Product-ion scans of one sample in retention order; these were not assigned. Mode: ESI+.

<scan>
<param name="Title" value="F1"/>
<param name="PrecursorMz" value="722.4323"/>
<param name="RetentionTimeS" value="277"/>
<mass_to_charge>60.084 102.129 279.115 335.177 433.154 453.120 509.181 565.246 621.309 623.314 720.122 722.425</mass_to_charge>
<intensity>1 49 1 1 1 1 4 3 48 1 1 100</intensity>
</scan>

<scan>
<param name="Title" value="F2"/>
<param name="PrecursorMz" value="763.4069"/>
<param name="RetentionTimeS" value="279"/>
<mass_to_charge>141.140 142.140 143.118 143.154 184.072 565.257 621.310 622.321 643.290 703.300 704.310 719.319 721.315 722.256</mass_to_charge>
<intensity>2 3 72 100 3 3 9 3 11 43 3 2 5 7</intensity>
</scan>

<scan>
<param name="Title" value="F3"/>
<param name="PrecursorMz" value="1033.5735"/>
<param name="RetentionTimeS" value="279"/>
<mass_to_charge>413.265 621.302 643.289 1033.561</mass_to_charge>
<intensity>39 1 77 100</intensity>
</scan>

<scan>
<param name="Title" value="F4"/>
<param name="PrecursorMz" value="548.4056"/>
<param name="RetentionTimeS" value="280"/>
<mass_to_charge>81.067 119.087 183.171 198.044 278.288 331.240 376.389 394.403 513.413 530.400 531.275 548.407</mass_to_charge>
<intensity>1 1 1 1 1 1 12 14 5 11 8 100</intensity>
</scan>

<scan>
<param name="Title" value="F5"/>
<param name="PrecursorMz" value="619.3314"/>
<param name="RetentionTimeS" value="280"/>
<mass_to_charge>619.199 619.296 619.338 619.392 619.416 619.461 619.503 619.555</mass_to_charge>
<intensity>3 100 21 18 38 18 6 21</intensity>
</scan>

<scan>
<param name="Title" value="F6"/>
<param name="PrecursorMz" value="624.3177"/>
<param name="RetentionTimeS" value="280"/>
<mass_to_charge>223.051 224.053 280.118 281.120 336.182 337.184 455.130 456.132 510.190 511.194 512.194 567.254 568.258 624.319</mass_to_charge>
<intensity>2 2 2 2 2 2 4 3 3 11 18 5 16 100</intensity>
</scan>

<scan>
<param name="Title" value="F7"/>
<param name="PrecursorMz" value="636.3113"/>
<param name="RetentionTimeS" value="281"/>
<mass_to_charge>184.067 337.162 509.187 565.250 619.281 619.312 621.281 621.305 621.335 636.316</mass_to_charge>
<intensity>2 37 8 33 100 31 7 33 26 31</intensity>
</scan>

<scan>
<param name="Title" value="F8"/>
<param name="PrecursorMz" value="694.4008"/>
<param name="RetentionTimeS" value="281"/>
<mass_to_charge>74.098 184.072 509.186 565.236 565.255 579.537 621.314 692.179 694.399</mass_to_charge>
<intensity>9 2 2 1 1 14 11 1 100</intensity>
</scan>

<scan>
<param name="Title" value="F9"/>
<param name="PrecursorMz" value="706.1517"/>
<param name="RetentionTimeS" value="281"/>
<mass_to_charge>84.081 86.101 225.057 279.117 358.062 359.069 431.071 432.083 621.295 621.327 643.270 645.304 646.285 646.313</mass_to_charge>
<intensity>13 12 6 11 8 11 18 12 81 42 7 22 5 100</intensity>
</scan>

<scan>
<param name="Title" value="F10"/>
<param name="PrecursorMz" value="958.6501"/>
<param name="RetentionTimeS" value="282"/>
<mass_to_charge>335.173 338.223 338.343 453.120 509.172 509.194 565.243 621.310 643.277 875.460 958.646</mass_to_charge>
<intensity>1 1 83 1 3 4 4 68 1 1 100</intensity>
</scan>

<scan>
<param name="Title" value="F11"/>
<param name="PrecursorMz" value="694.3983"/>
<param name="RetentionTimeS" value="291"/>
<mass_to_charge>74.098 88.111 413.269 509.184 565.236 579.533 593.256 621.310 677.359 677.377 694.398</mass_to_charge>
<intensity>7 1 1 2 1 48 1 5 1 3 100</intensity>
</scan>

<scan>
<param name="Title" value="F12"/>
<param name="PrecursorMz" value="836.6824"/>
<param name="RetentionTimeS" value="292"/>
<mass_to_charge>165.090 184.072 215.125 361.267 429.376 445.364 446.400 643.287 739.565 780.403 780.440 818.567 819.528 836.678</mass_to_charge>
<intensity>62 3 3 5 93 5 11 3 14 4 4 8 10 100</intensity>
</scan>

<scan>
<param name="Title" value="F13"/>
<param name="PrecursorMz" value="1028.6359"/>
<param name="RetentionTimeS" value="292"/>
<mass_to_charge>149.022 279.156 391.283 509.184 565.247 621.309 638.333</mass_to_charge>
<intensity>2 1 16 4 7 100 41</intensity>
</scan>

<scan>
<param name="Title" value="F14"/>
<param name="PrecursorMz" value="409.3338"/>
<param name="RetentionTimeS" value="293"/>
<mass_to_charge>57.073 71.088 113.133 149.023 150.027 165.093 167.034 168.037 262.152 279.161 280.160 391.284 392.289 409.331</mass_to_charge>
<intensity>4 5 4 100 50 2 16 8 4 5 10 3 85 29</intensity>
</scan>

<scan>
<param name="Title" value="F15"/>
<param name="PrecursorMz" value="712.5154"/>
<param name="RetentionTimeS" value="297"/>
<mass_to_charge>59.063 74.097 88.114 184.069 519.377 570.708 621.302 694.363 694.517 695.477 712.513</mass_to_charge>
<intensity>1 1 11 1 1 1 1 1 1 2 100</intensity>
</scan>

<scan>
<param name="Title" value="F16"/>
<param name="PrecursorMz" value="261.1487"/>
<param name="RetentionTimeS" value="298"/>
<mass_to_charge>54.994 88.113 98.977 99.981 139.005 139.998 141.006 150.062 158.996 159.030 160.036 201.068 220.047 244.121</mass_to_charge>
<intensity>5 13 100 40 12 34 24 17 30 38 23 17 15 5</intensity>
</scan>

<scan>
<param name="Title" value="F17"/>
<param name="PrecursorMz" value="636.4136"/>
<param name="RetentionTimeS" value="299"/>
<mass_to_charge>88.114 184.074 257.190 269.193 281.097 281.132 507.163 563.230 595.311 601.427 619.293 619.343 619.411 636.418</mass_to_charge>
<intensity>8 1 8 3 6 2 5 25 3 2 100 9 6 37</intensity>
</scan>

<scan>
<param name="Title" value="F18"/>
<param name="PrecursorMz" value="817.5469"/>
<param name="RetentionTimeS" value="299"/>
<mass_to_charge>163.112 179.107 219.173 364.189 470.225 526.288 576.270 582.354 632.330 688.393 713.490 744.456 800.517 817.547</mass_to_charge>
<intensity>5 10 23 5 13 11 4 6 12 44 2 22 20 100</intensity>
</scan>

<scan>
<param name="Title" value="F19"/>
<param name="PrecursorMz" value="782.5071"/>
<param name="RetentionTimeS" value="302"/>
<mass_to_charge>184.072 514.461 522.513 616.411 617.412 623.498 638.450 641.504 682.568 684.569 697.526 698.524 720.512 782.504</mass_to_charge>
<intensity>2 10 2 2 3 3 22 2 3 2 73 2 6 100</intensity>
</scan>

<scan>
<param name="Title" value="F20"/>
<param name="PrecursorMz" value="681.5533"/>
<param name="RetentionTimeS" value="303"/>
<mass_to_charge>59.062 335.173 433.160 453.120 468.469 474.472 498.484 509.182 565.245 621.309 622.478 639.328 679.372 681.550</mass_to_charge>
<intensity>1 1 1 1 2 1 13 3 4 13 28 2 1 100</intensity>
</scan>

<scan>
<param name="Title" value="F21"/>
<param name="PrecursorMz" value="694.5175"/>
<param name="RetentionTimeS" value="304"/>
<mass_to_charge>74.098 88.113 252.224 280.265 413.262 413.272 448.790 474.472 492.477 579.536 654.423 664.967 692.284 694.515</mass_to_charge>
<intensity>2 1 1 1 1 1 2 5 6 37 2 3 1 100</intensity>
</scan>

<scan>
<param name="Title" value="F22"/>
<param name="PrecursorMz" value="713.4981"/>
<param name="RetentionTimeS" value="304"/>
<mass_to_charge>59.063 162.956 184.074 416.175 444.226 475.263 503.284 530.435 654.424 711.218 713.499</mass_to_charge>
<intensity>1 2 5 1 1 1 1 1 16 1 100</intensity>
</scan>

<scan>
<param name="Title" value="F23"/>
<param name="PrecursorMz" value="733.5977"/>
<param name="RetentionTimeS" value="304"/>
<mass_to_charge>124.998 184.073 282.282 657.530 675.539 715.575 716.512</mass_to_charge>
<intensity>1 30 6 2 100 1 2</intensity>
</scan>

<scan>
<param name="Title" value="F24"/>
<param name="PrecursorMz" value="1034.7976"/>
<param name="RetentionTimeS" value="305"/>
<mass_to_charge>104.108 413.259 413.276 414.267 638.444 643.293 644.291 644.353 697.521 697.551 974.548</mass_to_charge>
<intensity>5 27 19 45 21 68 100 3 65 20 10</intensity>
</scan>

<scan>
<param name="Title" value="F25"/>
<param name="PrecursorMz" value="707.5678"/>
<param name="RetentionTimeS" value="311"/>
<mass_to_charge>494.490 500.484 518.496 524.500 648.490 705.318 707.567</mass_to_charge>
<intensity>2 1 1 12 26 1 100</intensity>
</scan>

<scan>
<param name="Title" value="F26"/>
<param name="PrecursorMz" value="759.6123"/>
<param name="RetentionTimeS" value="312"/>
<mass_to_charge>184.073 701.558 759.611</mass_to_charge>
<intensity>23 100 19</intensity>
</scan>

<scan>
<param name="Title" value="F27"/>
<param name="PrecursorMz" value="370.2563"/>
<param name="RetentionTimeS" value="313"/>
<mass_to_charge>67.059 86.098 88.114 118.920 162.949 184.073 222.026 262.254 263.253 264.274 353.169 353.351 361.255 370.258</mass_to_charge>
<intensity>1 2 6 3 21 2 10 8 4 4 1 9 18 100</intensity>
</scan>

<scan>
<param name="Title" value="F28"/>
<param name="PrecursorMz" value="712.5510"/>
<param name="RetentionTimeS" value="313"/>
<mass_to_charge>146.984 184.073 500.476 529.490 540.475 653.459 653.472 664.471 665.461 683.009 701.557 702.563 712.540</mass_to_charge>
<intensity>1 25 2 1 18 1 1 29 2 3 100 4 56</intensity>
</scan>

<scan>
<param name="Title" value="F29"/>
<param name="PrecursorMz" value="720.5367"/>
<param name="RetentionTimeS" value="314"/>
<mass_to_charge>100.113 184.075 262.256 280.258 313.142 461.794 500.473 500.496 518.498 621.350 680.427 680.447 690.997 720.531</mass_to_charge>
<intensity>1 5 1 1 1 1 3 2 4 11 2 2 5 100</intensity>
</scan>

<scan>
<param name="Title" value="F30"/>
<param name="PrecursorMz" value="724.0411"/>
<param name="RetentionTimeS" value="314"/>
<mass_to_charge>146.981 500.479 518.493 540.475 541.477 664.466 665.472 724.041</mass_to_charge>
<intensity>3 2 2 81 41 100 62 14</intensity>
</scan>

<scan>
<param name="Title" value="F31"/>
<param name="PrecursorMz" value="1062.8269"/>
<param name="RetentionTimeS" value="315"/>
<mass_to_charge>184.066 184.076 540.453 540.474 540.483 664.479 701.560 701.603 723.540 723.586 724.533 724.553 725.545 822.503</mass_to_charge>
<intensity>3 7 2 3 7 14 99 3 100 3 20 3 10 25</intensity>
</scan>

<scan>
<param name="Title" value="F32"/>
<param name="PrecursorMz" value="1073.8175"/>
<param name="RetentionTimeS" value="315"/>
<mass_to_charge>540.483 664.459 723.539 724.536 1073.816</mass_to_charge>
<intensity>5 13 100 5 66</intensity>
</scan>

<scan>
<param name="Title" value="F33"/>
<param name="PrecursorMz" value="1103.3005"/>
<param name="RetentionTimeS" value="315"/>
<mass_to_charge>540.485 542.479 664.461 665.478 697.529 699.562 707.591 723.534 724.543 822.485 1041.420 1043.412 1103.307</mass_to_charge>
<intensity>5 3 12 9 1 3 5 100 57 5 20 1 85</intensity>
</scan>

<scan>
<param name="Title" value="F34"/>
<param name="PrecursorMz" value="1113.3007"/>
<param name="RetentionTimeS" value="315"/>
<mass_to_charge>664.456 665.482 707.568 713.045 723.542 724.542 725.533 802.494 1051.394 1053.507 1082.263 1082.299 1096.662 1113.290</mass_to_charge>
<intensity>16 9 10 4 84 10 5 6 5 9 5 15 15 100</intensity>
</scan>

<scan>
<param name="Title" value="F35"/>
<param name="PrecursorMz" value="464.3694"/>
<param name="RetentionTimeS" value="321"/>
<mass_to_charge>71.088 74.098 85.102 141.164 149.023 163.114 165.090 167.037 307.191 429.371 447.345 447.383 447.401 464.374</mass_to_charge>
<intensity>3 17 3 5 9 3 11 2 3 100 44 3 4 28</intensity>
</scan>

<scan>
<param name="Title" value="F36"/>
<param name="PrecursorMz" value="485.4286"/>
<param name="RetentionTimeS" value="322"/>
<mass_to_charge>59.063 165.135 485.431</mass_to_charge>
<intensity>22 1 100</intensity>
</scan>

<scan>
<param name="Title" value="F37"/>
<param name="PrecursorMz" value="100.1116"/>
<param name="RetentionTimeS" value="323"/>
<mass_to_charge>53.038 53.045 55.058 55.943 58.072 59.069 59.076 83.088 100.114</mass_to_charge>
<intensity>2 3 100 2 4 2 1 73 97</intensity>
</scan>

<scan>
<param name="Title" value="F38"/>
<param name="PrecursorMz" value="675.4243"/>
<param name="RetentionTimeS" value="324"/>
<mass_to_charge>125.002 184.072 588.191 616.176 657.537 675.417</mass_to_charge>
<intensity>1 17 1 1 1 100</intensity>
</scan>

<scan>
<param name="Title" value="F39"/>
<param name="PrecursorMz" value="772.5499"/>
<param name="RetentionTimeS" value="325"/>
<mass_to_charge>184.074 653.471 711.528 712.543 714.518 749.566 770.091 772.546</mass_to_charge>
<intensity>11 2 2 17 1 1 1 100</intensity>
</scan>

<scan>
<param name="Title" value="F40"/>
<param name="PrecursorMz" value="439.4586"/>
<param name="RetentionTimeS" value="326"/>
<mass_to_charge>59.063 88.114 109.104 127.086 239.151 240.147 352.190 352.361 379.256 398.297 422.357 439.460</mass_to_charge>
<intensity>2 100 7 4 10 7 4 31 11 2 11 75</intensity>
</scan>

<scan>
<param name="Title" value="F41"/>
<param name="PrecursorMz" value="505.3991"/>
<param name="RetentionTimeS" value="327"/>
<mass_to_charge>59.064 115.084 149.027 371.310 470.369 505.397</mass_to_charge>
<intensity>47 3 1 4 7 100</intensity>
</scan>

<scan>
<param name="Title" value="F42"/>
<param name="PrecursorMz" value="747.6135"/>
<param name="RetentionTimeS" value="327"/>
<mass_to_charge>125.003 184.073 491.362 682.466 682.500 689.561 729.584 729.610 730.523 730.555 741.554 742.522 742.575 743.571</mass_to_charge>
<intensity>2 91 3 1 1 100 5 3 2 2 8 2 4 4</intensity>
</scan>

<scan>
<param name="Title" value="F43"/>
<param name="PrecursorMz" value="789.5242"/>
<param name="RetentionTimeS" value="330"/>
<mass_to_charge>184.073 185.076 600.506 730.536 731.542 752.518</mass_to_charge>
<intensity>12 2 1 9 100 6</intensity>
</scan>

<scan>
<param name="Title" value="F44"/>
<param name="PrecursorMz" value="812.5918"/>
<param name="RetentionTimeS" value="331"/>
<mass_to_charge>184.072 339.289 341.298 569.453 625.515 626.525 627.527 693.460 695.450 703.522 752.518 753.540 754.533 794.601</mass_to_charge>
<intensity>12 1 2 2 5 6 31 2 2 2 16 1 100 4</intensity>
</scan>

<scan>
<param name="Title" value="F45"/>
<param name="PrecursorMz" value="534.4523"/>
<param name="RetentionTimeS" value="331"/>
<mass_to_charge>88.114 143.111 144.118 397.022 397.042 411.100 439.138 517.220 517.247 517.382 534.458</mass_to_charge>
<intensity>100 6 5 4 4 5 13 3 2 4 90</intensity>
</scan>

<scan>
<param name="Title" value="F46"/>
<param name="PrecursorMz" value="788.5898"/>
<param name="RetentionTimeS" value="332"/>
<mass_to_charge>184.074 599.508 602.533 603.538 730.534 770.493 788.581</mass_to_charge>
<intensity>13 4 1 1 100 1 59</intensity>
</scan>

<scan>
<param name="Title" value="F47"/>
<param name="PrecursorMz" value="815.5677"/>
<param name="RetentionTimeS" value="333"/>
<mass_to_charge>184.072 219.173 233.195 626.503 626.525 632.479 728.604 752.521 753.514 757.553 798.531 804.566 812.993 815.564</mass_to_charge>
<intensity>3 12 5 2 4 2 2 1 2 14 5 1 1 100</intensity>
</scan>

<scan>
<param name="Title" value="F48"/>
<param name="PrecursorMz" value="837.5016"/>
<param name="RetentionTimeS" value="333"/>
<mass_to_charge>165.090 429.375 430.377 569.455 596.482 652.546 693.447 752.520 777.512 778.488 779.540 793.519 802.527 837.501</mass_to_charge>
<intensity>4 2 3 3 2 8 5 30 2 2 6 2 2 100</intensity>
</scan>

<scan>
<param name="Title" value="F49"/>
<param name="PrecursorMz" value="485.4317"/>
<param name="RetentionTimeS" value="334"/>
<mass_to_charge>59.064 88.114 111.125 271.280 450.435 468.407 483.871 485.432</mass_to_charge>
<intensity>26 2 2 5 1 3 2 100</intensity>
</scan>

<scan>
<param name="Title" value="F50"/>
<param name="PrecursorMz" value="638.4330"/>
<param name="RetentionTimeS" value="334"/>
<mass_to_charge>88.114 223.053 271.205 279.117 335.178 453.118 509.187 565.248 621.310 636.399 638.432</mass_to_charge>
<intensity>29 1 1 1 1 2 9 5 39 1 100</intensity>
</scan>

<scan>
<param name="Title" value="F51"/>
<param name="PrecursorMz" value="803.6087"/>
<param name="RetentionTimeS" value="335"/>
<mass_to_charge>203.144 204.147 219.174 220.178 221.181 413.266 620.473 674.408 729.473 730.468 744.465 785.533 786.532 800.988</mass_to_charge>
<intensity>4 3 100 90 36 4 5 1 1 8 5 2 49 2</intensity>
</scan>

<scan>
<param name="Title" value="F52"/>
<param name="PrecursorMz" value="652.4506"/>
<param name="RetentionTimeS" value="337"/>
<mass_to_charge>102.128 261.121 335.291 635.328 635.363 635.399 652.446</mass_to_charge>
<intensity>22 6 1 7 28 9 100</intensity>
</scan>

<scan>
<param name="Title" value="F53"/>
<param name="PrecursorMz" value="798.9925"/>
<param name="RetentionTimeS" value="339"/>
<mass_to_charge>113.133 149.023 167.024 184.073 261.150 279.160 391.282 392.290 613.506 613.530 615.495 739.431 768.541 780.532</mass_to_charge>
<intensity>3 29 5 21 7 12 100 3 16 4 9 4 3 4</intensity>
</scan>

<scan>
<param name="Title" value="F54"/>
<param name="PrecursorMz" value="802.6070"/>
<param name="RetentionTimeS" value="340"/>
<mass_to_charge>203.143 204.146 219.174 220.177 567.361 617.343 619.468 673.403 729.465 743.459 785.527 799.991</mass_to_charge>
<intensity>4 2 100 72 1 1 7 2 9 8 47 2</intensity>
</scan>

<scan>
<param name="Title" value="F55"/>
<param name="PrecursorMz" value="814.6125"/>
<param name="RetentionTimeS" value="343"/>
<mass_to_charge>184.073 631.469 755.460 756.554 814.605</mass_to_charge>
<intensity>12 1 2 100 25</intensity>
</scan>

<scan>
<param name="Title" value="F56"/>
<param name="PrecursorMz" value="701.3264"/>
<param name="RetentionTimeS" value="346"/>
<mass_to_charge>124.998 184.072 532.405 666.482 683.513 684.473</mass_to_charge>
<intensity>5 100 7 16 18 18</intensity>
</scan>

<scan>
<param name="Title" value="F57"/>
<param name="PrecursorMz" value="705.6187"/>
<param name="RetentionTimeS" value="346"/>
<mass_to_charge>86.098 125.000 184.073 185.076 186.078 687.571 703.325</mass_to_charge>
<intensity>2 5 100 57 29 10 3</intensity>
</scan>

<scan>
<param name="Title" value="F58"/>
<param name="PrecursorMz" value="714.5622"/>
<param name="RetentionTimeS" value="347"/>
<mass_to_charge>184.073 520.514 542.488 543.491 573.488 666.481 667.480 685.037 685.548 685.572 703.573 704.570 705.560</mass_to_charge>
<intensity>31 2 16 2 13 39 2 1 1 1 100 7 1</intensity>
</scan>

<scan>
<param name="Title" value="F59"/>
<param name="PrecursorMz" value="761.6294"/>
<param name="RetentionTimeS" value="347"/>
<mass_to_charge>184.073 685.558 703.573 761.622</mass_to_charge>
<intensity>23 1 100 18</intensity>
</scan>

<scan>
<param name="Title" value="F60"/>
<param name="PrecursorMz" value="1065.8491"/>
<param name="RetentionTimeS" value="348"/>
<mass_to_charge>184.072 542.496 666.481 703.575 725.556 782.573 1065.839</mass_to_charge>
<intensity>13 2 15 100 73 2 44</intensity>
</scan>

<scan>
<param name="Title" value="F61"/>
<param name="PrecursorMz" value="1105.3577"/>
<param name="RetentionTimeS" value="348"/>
<mass_to_charge>184.072 542.485 666.477 667.474 703.575 704.569 725.553 726.554 745.489 782.556 782.581 804.545 805.537 1073.842</mass_to_charge>
<intensity>14 4 11 1 100 6 84 9 3 3 5 17 2 2</intensity>
</scan>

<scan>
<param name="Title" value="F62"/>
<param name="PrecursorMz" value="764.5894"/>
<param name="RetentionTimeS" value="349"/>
<mass_to_charge>184.073 579.530 623.501 666.489 706.538 725.559</mass_to_charge>
<intensity>17 1 4 1 100 3</intensity>
</scan>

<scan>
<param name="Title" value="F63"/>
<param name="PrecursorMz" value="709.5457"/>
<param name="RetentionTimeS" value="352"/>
<mass_to_charge>88.114 184.073 185.077 186.079 187.081 526.521 650.505 709.549</mass_to_charge>
<intensity>2 11 4 3 1 2 3 100</intensity>
</scan>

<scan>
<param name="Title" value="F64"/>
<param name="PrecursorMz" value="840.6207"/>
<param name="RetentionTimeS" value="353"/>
<mass_to_charge>184.073 782.570 840.617</mass_to_charge>
<intensity>10 100 31</intensity>
</scan>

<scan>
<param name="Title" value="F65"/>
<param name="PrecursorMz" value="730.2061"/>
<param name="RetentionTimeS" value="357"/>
<mass_to_charge>86.097 125.000 184.073 185.076 711.581 712.582 728.261</mass_to_charge>
<intensity>2 5 100 25 1 7 3</intensity>
</scan>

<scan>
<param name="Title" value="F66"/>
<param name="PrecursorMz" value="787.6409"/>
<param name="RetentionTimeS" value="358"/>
<mass_to_charge>184.072 185.076 478.318 602.520 604.490 646.491 652.510 727.574 728.468 728.482 729.586 744.462 770.611</mass_to_charge>
<intensity>34 2 1 3 2 5 1 6 1 2 100 1 2</intensity>
</scan>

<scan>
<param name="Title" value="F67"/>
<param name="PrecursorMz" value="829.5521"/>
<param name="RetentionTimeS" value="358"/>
<mass_to_charge>184.072 624.509 645.484 646.488 769.478 770.482 771.571 826.911 829.553</mass_to_charge>
<intensity>1 1 2 13 1 17 1 1 100</intensity>
</scan>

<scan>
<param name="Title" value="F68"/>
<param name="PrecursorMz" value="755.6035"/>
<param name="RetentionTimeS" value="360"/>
<mass_to_charge>146.983 184.074 550.493 571.477 572.473 695.458 696.465 737.609 753.112 755.598</mass_to_charge>
<intensity>3 40 5 2 17 3 24 1 1 100</intensity>
</scan>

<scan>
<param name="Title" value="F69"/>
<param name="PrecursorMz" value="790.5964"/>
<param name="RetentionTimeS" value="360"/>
<mass_to_charge>184.073 369.351 404.392 603.536 604.541 605.543 649.521 732.556</mass_to_charge>
<intensity>16 30 8 1 2 10 9 100</intensity>
</scan>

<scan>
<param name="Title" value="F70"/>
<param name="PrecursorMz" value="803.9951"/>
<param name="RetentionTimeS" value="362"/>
<mass_to_charge>184.073 185.075 219.177 220.177 413.266 444.226 621.473 684.473 733.557 745.555 782.570 783.512 783.572 784.577</mass_to_charge>
<intensity>70 8 5 6 7 3 3 2 2 3 93 2 100 52</intensity>
</scan>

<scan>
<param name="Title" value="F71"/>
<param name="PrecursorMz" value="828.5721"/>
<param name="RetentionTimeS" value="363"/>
<mass_to_charge>146.982 184.073 623.500 645.485 769.478 770.569</mass_to_charge>
<intensity>3 3 9 77 100 8</intensity>
</scan>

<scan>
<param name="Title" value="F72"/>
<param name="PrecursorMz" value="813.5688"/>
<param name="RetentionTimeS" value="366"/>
<mass_to_charge>341.305 342.309 627.535 628.538</mass_to_charge>
<intensity>6 5 13 100</intensity>
</scan>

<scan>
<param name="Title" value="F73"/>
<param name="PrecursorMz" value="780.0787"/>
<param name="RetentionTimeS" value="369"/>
<mass_to_charge>146.982 184.073 185.076 186.078 575.503 597.482 721.480 758.567 758.653 759.569 760.574</mass_to_charge>
<intensity>1 34 5 1 1 6 9 58 1 100 49</intensity>
</scan>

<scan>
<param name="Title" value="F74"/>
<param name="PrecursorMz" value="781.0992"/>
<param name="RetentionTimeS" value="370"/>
<mass_to_charge>146.982 184.072 185.076 575.497 576.505 597.484 598.488 721.478 722.478 758.564 759.569 760.572 761.576 762.579</mass_to_charge>
<intensity>20 61 10 13 13 100 52 83 74 41 63 66 46 17</intensity>
</scan>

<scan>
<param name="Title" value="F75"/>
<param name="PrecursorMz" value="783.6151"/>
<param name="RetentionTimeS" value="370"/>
<mass_to_charge>86.098 125.000 184.073 185.076 496.342 497.342 781.073</mass_to_charge>
<intensity>3 7 100 43 2 3 11</intensity>
</scan>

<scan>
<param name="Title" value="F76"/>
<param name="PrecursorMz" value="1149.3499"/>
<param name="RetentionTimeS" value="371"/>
<mass_to_charge>184.073 597.488 598.481 721.484 722.478 758.571 759.571 760.574 780.552 781.555 782.566 1149.344</mass_to_charge>
<intensity>10 2 1 2 4 100 26 7 41 38 47 33</intensity>
</scan>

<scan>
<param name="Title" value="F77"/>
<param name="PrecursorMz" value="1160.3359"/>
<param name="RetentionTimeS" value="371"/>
<mass_to_charge>184.073 597.491 721.474 722.473 745.474 758.571 759.577 760.582 780.552 781.552 781.591 782.571 804.549 1160.335</mass_to_charge>
<intensity>7 2 10 3 4 55 9 2 100 33 7 31 37 98</intensity>
</scan>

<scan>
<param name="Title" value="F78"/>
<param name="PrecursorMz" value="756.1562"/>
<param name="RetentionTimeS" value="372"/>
<mass_to_charge>124.999 184.073 185.076 186.082 615.537 727.535 731.617 732.563 738.606 753.582</mass_to_charge>
<intensity>2 100 10 3 3 1 2 2 3 2</intensity>
</scan>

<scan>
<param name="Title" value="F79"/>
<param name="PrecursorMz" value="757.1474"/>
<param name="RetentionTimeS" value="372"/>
<mass_to_charge>125.000 184.073 185.077 186.077 576.499 722.473 732.541 732.622 753.621 754.501 754.542 754.586 755.540 755.579</mass_to_charge>
<intensity>2 100 24 6 1 4 8 4 4 4 10 1 19 4</intensity>
</scan>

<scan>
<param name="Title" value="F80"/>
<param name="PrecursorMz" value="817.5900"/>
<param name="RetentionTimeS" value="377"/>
<mass_to_charge>184.074 185.074 630.561 631.559 632.558 716.549 758.567 759.572 784.580 785.587 806.566 808.583 809.590 817.594</mass_to_charge>
<intensity>25 3 3 3 8 2 6 83 5 7 2 39 33 100</intensity>
</scan>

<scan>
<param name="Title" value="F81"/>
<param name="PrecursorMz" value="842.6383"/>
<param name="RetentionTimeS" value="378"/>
<mass_to_charge>184.073 784.583 842.632</mass_to_charge>
<intensity>12 100 31</intensity>
</scan>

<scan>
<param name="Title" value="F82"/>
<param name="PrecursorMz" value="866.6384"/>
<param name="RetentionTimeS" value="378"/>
<mass_to_charge>184.073 808.583 866.633</mass_to_charge>
<intensity>11 100 29</intensity>
</scan>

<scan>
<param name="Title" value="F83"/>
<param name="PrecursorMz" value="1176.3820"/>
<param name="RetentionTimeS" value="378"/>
<mass_to_charge>184.073 758.550 758.577 759.572 780.548 782.570 783.569 784.583 785.586 786.591 806.571 807.566 808.575 809.589</mass_to_charge>
<intensity>6 1 2 3 2 2 1 100 11 2 4 1 4 2</intensity>
</scan>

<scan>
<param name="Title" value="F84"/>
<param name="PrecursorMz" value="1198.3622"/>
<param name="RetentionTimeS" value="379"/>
<mass_to_charge>184.072 747.485 758.580 780.544 784.582 785.582 791.580 805.555 806.564 807.559 807.595 808.585 830.553 1198.348</mass_to_charge>
<intensity>3 6 4 3 13 7 3 3 77 9 4 10 5 100</intensity>
</scan>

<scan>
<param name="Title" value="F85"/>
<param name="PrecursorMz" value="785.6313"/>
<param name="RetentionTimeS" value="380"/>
<mass_to_charge>86.098 125.000 184.072 184.960 185.075 496.339 497.340 602.522 783.081</mass_to_charge>
<intensity>4 9 100 4 40 2 3 2 18</intensity>
</scan>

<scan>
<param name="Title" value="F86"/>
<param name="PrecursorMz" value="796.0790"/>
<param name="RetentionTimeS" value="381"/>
<mass_to_charge>146.981 184.073 185.076 601.518 602.521 623.500 624.505 747.489 748.496 784.582 785.586 786.593 790.580 796.075</mass_to_charge>
<intensity>1 55 2 2 2 12 8 15 10 100 86 3 4 17</intensity>
</scan>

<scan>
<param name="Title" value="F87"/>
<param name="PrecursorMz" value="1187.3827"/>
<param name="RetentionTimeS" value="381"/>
<mass_to_charge>184.073 623.494 747.489 772.580 784.583 785.590 798.595 806.566 807.568 808.586</mass_to_charge>
<intensity>6 4 7 7 81 4 1 100 5 1</intensity>
</scan>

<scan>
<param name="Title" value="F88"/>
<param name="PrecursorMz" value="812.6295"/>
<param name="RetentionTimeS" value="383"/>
<mass_to_charge>184.073 185.077 186.078 341.305 627.535 810.010</mass_to_charge>
<intensity>76 22 10 8 100 4</intensity>
</scan>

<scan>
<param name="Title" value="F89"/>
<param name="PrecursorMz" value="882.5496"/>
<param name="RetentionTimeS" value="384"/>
<mass_to_charge>605.550 784.572 809.598 822.526 865.577 882.554</mass_to_charge>
<intensity>100 2 1 2 16 68</intensity>
</scan>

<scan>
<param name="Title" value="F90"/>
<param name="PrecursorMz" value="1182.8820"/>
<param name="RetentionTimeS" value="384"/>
<mass_to_charge>184.075 766.546 772.580 772.610 784.574 785.579 785.604 786.591 806.569 807.581 808.578 809.584 810.582 814.607</mass_to_charge>
<intensity>24 9 17 12 100 41 24 26 13 20 53 9 12 11</intensity>
</scan>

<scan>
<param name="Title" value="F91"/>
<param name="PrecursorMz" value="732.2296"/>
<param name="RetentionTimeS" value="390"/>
<mass_to_charge>86.098 125.000 184.073 185.076 714.599 730.268</mass_to_charge>
<intensity>1 3 100 18 5 2</intensity>
</scan>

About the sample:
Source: Homo sapiens
Run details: material: plasma; clinical group: scleroderma, high risk, normal pulmonary pressures; treatment: peak exercise; method: reversed-phase LC-MS, positive mode, QTOF
Data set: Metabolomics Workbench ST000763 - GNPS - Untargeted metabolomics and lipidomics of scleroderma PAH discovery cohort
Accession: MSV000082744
